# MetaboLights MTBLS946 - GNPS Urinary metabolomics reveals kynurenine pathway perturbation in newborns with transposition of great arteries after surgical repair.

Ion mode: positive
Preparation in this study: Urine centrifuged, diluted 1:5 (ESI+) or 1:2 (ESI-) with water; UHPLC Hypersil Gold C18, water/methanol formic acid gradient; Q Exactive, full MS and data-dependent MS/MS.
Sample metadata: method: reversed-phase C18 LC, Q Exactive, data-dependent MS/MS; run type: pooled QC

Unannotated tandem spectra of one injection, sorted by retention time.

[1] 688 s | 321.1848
strong (>30%): 91.055 105.070 121.065 161.096 185.096 193.101 221.096 237.127 251.143
medium (5-30%): 178.077 179.085 203.085 222.103 249.127

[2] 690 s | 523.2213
strong (>30%): 84.960 383.152 401.163 429.158 447.168 459.168 477.179
medium (5-30%): 56.966 98.976 365.142 395.153 419.174 478.183 495.190

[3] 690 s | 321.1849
strong (>30%): 91.055 105.070 121.065 161.096 185.096 221.096 235.111 236.118 251.143
medium (5-30%): 165.070 193.101 203.085 222.103 237.127

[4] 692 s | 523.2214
strong (>30%): 84.960 383.152 429.158 447.169 459.168 477.179
medium (5-30%): 56.966 98.976 365.142 395.152 401.163 419.173 478.183 495.189

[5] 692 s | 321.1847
strong (>30%): 56.966 91.055 121.065 161.096 185.096 203.085 221.096 249.127 251.143 263.143
medium (5-30%): 84.960 105.070 165.070 262.134

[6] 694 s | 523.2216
strong (>30%): 84.960 383.153 401.163 429.158 447.169 477.179 495.189
medium (5-30%): 56.966 98.976 142.939 353.142 365.143 419.173 459.167

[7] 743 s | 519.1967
strong (>30%): 104.993 389.169
medium (5-30%): 144.987 162.998 390.173 519.196
weak (<5%): 62.982 337.177 401.170 407.180

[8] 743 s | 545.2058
strong (>30%): 98.976 383.152 401.163 419.173 431.174 483.169 501.178 531.189
medium (5-30%): 56.966 365.142 371.153 413.164 437.182 513.179

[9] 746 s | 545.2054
strong (>30%): 98.976 383.152 401.163 419.174 431.174 483.169 501.179 531.189
medium (5-30%): 56.966 365.142 371.152 413.163 437.185 513.180

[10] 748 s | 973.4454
strong (>30%): 497.214 498.217
medium (5-30%): 499.220
weak (<5%): 500.222

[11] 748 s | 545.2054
strong (>30%): 98.976 383.152 401.163 419.174 431.173 483.168 501.179 531.189
medium (5-30%): 56.966 365.142 371.153 413.163 437.184 513.180

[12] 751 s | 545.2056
strong (>30%): 98.976 383.152 401.163 419.173 431.173 483.168 501.179 531.190
medium (5-30%): 56.966 181.017 365.141 371.153 437.184 513.178

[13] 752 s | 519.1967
strong (>30%): 104.993 389.169
medium (5-30%): 144.987 162.998 519.196
weak (<5%): 62.982 73.047 299.060 337.176 390.174 401.169 407.177
